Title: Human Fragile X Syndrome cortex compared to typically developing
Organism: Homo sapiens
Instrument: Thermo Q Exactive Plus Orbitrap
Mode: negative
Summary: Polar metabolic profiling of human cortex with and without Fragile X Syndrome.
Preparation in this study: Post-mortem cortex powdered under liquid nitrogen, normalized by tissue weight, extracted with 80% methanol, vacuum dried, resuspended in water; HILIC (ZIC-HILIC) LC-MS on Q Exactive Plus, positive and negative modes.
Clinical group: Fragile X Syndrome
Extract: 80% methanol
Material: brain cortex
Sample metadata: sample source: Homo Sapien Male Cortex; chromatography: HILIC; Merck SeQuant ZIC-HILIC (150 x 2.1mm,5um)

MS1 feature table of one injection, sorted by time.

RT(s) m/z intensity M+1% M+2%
872 202.073 4.1e4 - -
875 78.958 2.7e5 - -
878 150.066 7.0e4 - -
880 102.055 3.5e5 - -
881 143.107 2.7e5 - -
881 89.020 3.6e4 - -
883 115.075 3.0e5 - -
883 121.028 2.8e5 - -
884 146.035 4.9e4 - -
884 151.050 3.6e4 - -
886 109.040 3.1e5 5 6
886 132.056 2.8e5 - -
886 83.024 2.2e5 - -
886 145.051 1.8e5 - -
886 148.051 1.6e5 - -
886 121.040 1.6e5 - -
886 122.035 1.5e5 - -
886 134.035 1.3e5 - -
886 163.062 1.2e5 - -
886 130.040 1.1e5 - -
886 120.056 1.1e5 - -
886 131.035 1.1e5 - -
886 136.051 1.1e5 - -
886 157.051 1.0e5 - -
886 118.040 1.0e5 - -
886 133.051 9.6e4 - -
886 92.024 9.2e4 - -
886 105.045 8.9e4 - -
886 121.051 8.9e4 - -
886 175.062 8.7e4 - -
886 189.078 7.7e4 - -
886 107.024 7.6e4 - -
886 149.046 7.2e4 - -
886 123.055 6.8e4 - -
886 124.050 6.8e4 - -
886 95.024 6.6e4 - -
886 110.035 6.5e4 - -
886 162.066 6.4e4 - -
886 160.051 6.0e4 - -
886 147.067 5.9e4 - -
886 186.078 5.7e4 - -
886 133.040 5.6e4 - -
886 172.062 5.5e4 - -
886 137.035 5.5e4 - -
886 81.044 5.4e4 - -
886 187.062 5.4e4 - -
886 119.024 5.2e4 - -
886 116.024 5.2e4 - -
886 198.078 5.1e4 - -
886 164.046 5.1e4 - -
886 144.056 5.0e4 - -
886 202.073 4.8e4 - -
886 125.035 4.6e4 - -
886 93.008 4.6e4 - -
886 146.071 4.5e4 - -
886 177.077 4.5e4 - -
886 173.046 4.3e4 - -
886 216.089 4.2e4 - -
886 201.077 4.1e4 - -
886 123.019 3.9e4 - -
886 228.089 3.8e4 - -
886 138.066 3.8e4 - -
886 166.061 3.7e4 - -
886 174.067 3.5e4 - -
886 191.057 3.4e4 - -
886 114.018 3.4e4 - -
887 82.040 7.3e4 - -
887 97.039 4.2e4 - -
887 135.030 3.3e4 - -
890 121.028 2.7e5 - -
891 166.053 3.8e5 - -
894 131.035 9.2e4 - -
894 107.024 7.5e4 - -
894 149.046 6.5e4 - -
894 125.035 5.3e4 - -
894 86.023 4.2e4 - -
894 164.046 3.9e4 - -
894 89.026 3.7e4 - -
899 131.035 1.2e5 - -
899 171.067 1.1e5 - -
899 121.051 9.7e4 - -
899 107.043 6.1e4 - -
899 146.035 5.4e4 - -
899 160.051 4.9e4 - -
899 177.077 4.6e4 - -
899 93.008 4.4e4 - -
899 198.078 4.0e4 - -
899 216.089 3.6e4 - -
899 116.024 3.4e4 - -
900 121.028 2.7e5 - -
900 128.034 2.6e5 - -
900 116.071 2.6e5 - -
900 114.055 1.8e5 - -
905 102.055 3.5e5 - -
906 89.020 3.7e4 - -
906 99.019 3.4e4 - -
913 78.958 2.1e5 - -
913 94.992 2.1e5 - -
913 123.901 9.7e4 - -
915 102.055 3.4e5 - -
915 162.960 1.3e5 - -
915 131.034 4.7e4 - -
919 146.045 3.6e4 - -
919 124.006 3.5e4 - -
924 125.899 3.7e4 - -
925 102.055 3.0e5 - -
925 90.026 1.6e5 - -
928 143.107 2.4e5 - -
929 166.054 3.6e5 - -
932 102.055 3.5e5 - -
932 121.028 2.8e5 - -
932 96.968 1.9e5 - -
932 175.062 4.2e4 - -
932 93.008 4.1e4 - -
932 119.024 3.9e4 - -
934 90.026 1.6e5 - -
938 90.970 1.7e5 - -
941 94.992 2.2e5 - -
943 162.960 1.2e5 - -
943 172.062 4.7e4 - -
944 131.035 8.4e4 - -
944 121.051 7.6e4 - -
944 162.066 5.6e4 - -
944 173.046 4.2e4 - -
944 149.046 4.0e4 - -
944 93.008 3.7e4 - -
944 177.077 3.5e4 - -
944 202.073 3.4e4 - -
945 121.028 2.8e5 - -
945 78.958 2.0e5 - -
945 145.051 1.4e5 - -
945 110.035 4.4e4 - -
947 114.055 1.5e5 - -
948 102.055 3.4e5 - -
948 128.034 2.6e5 - -
950 89.020 3.9e4 - -
951 117.928 2.1e5 - -
951 96.968 2.0e5 - -
951 131.035 1.0e5 - -
951 121.051 9.0e4 - -
951 189.077 5.0e4 - -
951 119.024 4.7e4 - -
951 202.073 4.3e4 - -
951 146.035 3.9e4 - -
951 216.089 3.5e4 - -
953 146.071 3.4e4 - -
954 102.055 3.7e5 - -
954 74.989 3.4e4 - -
957 117.928 2.5e5 - -
957 74.992 1.5e5 - -
959 121.028 2.8e5 - -
964 102.055 3.0e5 - -
964 117.928 2.8e5 - -
964 74.992 1.9e5 - -
964 78.958 1.6e5 - -
970 121.028 2.7e5 - -
970 148.051 2.1e5 - -
970 131.035 1.5e5 - -
970 124.050 8.9e4 - -
970 146.035 6.0e4 - -
970 138.066 5.9e4 - -
970 139.050 4.2e4 - -
970 135.029 3.6e4 - -
972 174.040 1.3e5 - -
976 90.970 1.8e5 - -
978 143.107 2.5e5 - -
982 94.992 2.9e5 - -
982 131.035 7.4e4 - -
982 89.020 3.3e4 - -
